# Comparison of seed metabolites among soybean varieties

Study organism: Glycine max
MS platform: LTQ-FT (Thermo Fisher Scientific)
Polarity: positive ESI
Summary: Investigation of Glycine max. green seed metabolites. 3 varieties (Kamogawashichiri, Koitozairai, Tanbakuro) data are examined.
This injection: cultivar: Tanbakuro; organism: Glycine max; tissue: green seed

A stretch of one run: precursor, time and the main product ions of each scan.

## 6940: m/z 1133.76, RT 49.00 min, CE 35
   mass/charge      INTENSITY
-----------------------------
       1101.47            100
       1102.50             49

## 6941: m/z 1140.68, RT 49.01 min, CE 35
   mass/charge      INTENSITY
-----------------------------
       1010.54              5
       1053.73              4
       1081.62            100
       1082.65             60
       1083.64             24
       1084.72              7
       1121.64             36
       1122.71             25
       1123.76              9

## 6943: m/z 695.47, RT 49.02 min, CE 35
   mass/charge      INTENSITY
-----------------------------
        317.34              4
        595.49              5
        596.85             10
        597.52            100
        598.55             27
        677.27              4

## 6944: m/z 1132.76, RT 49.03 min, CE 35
   mass/charge      INTENSITY
-----------------------------
       1101.47            100

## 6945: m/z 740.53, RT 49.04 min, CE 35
   mass/charge      INTENSITY
-----------------------------
        597.41              5
        599.50            100
        600.52             30
        627.46              5

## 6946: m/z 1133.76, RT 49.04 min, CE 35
   mass/charge      INTENSITY
-----------------------------
       1101.46            100
       1102.48             47

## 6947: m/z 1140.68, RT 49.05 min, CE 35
   mass/charge      INTENSITY
-----------------------------
       1010.58              5
       1053.61              3
       1081.61            100
       1082.69             59
       1083.72             23
       1084.73              7
       1111.72              5
       1121.67             38
       1122.70             24
       1123.67              9
       1124.82              3

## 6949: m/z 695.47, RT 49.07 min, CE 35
   mass/charge      INTENSITY
-----------------------------
        595.54              4
        597.44            100
        598.59             26
        677.58              4

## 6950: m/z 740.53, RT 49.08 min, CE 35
   mass/charge      INTENSITY
-----------------------------
        597.57              7
        599.45            100
        600.59             33

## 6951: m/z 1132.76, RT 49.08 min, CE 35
   mass/charge      INTENSITY
-----------------------------
        665.43              3
       1043.37              4
       1101.48            100

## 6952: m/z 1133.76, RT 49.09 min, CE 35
   mass/charge      INTENSITY
-----------------------------
       1101.44            100
       1102.55             47

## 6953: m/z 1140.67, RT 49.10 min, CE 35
   mass/charge      INTENSITY
-----------------------------
       1010.66              4
       1011.62              4
       1053.70              4
       1081.65            100
       1082.63             47
       1083.66             19
       1084.75              4
       1111.66              4
       1121.64             34
       1122.66             21
       1123.67              9

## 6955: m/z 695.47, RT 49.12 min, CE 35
   mass/charge      INTENSITY
-----------------------------
        595.46              4
        597.51            100
        598.62             23

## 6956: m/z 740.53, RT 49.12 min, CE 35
   mass/charge      INTENSITY
-----------------------------
        597.51              6
        599.50            100
        600.54             33
        627.43              4

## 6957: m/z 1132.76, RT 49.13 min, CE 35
   mass/charge      INTENSITY
-----------------------------
        665.37              4
       1043.46              4
       1101.47            100

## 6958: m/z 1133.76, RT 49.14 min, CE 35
   mass/charge      INTENSITY
-----------------------------
       1043.39              3
       1101.50            100
       1102.52             46

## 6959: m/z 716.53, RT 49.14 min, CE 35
   mass/charge      INTENSITY
-----------------------------
        571.48              5
        572.82              4
        573.51             23
        574.74             17
        575.53            100
        576.56             36
        619.60              4
        697.39              4

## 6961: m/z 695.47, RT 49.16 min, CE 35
   mass/charge      INTENSITY
-----------------------------
        317.25              3
        595.49              5
        596.91             12
        597.58            100
        598.52             30
        677.40              5
        678.35              3

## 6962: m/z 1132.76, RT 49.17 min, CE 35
   mass/charge      INTENSITY
-----------------------------
        665.36              5
        892.51              3
       1043.56              4
       1101.45            100
       1102.59              4

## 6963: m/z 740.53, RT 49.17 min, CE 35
   mass/charge      INTENSITY
-----------------------------
        306.30              3
        597.49              8
        599.47            100
        600.57             38
        627.47              4

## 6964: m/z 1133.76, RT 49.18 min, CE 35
   mass/charge      INTENSITY
-----------------------------
       1101.44            100
       1102.51             57

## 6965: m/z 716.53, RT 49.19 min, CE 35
   mass/charge      INTENSITY
-----------------------------
        571.59              4
        573.41             22
        574.58             11
        575.55            100
        576.65             33

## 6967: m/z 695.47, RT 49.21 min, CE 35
   mass/charge      INTENSITY
-----------------------------
        595.51              5
        597.50            100
        598.52             25
        677.36              4

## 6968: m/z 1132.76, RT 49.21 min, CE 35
   mass/charge      INTENSITY
-----------------------------
       1043.50              4
       1101.50            100
       1102.57              3

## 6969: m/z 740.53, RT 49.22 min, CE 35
   mass/charge      INTENSITY
-----------------------------
        597.47              5
        599.44            100
        600.60             31
        627.29              6

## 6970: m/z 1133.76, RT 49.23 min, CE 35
   mass/charge      INTENSITY
-----------------------------
       1101.48            100
       1102.46             45

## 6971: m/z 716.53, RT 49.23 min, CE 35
   mass/charge      INTENSITY
-----------------------------
        571.53              4
        573.42             16
        575.48            100
        576.53             38

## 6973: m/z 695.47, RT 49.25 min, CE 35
   mass/charge      INTENSITY
-----------------------------
        597.50            100
        598.58             26

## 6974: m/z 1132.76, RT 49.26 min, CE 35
   mass/charge      INTENSITY
-----------------------------
       1043.44              3
       1101.47            100
       1102.60              3

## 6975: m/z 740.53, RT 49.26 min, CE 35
   mass/charge      INTENSITY
-----------------------------
        597.49              8
        599.48            100
        600.49             36
        627.35              5
        628.48              4
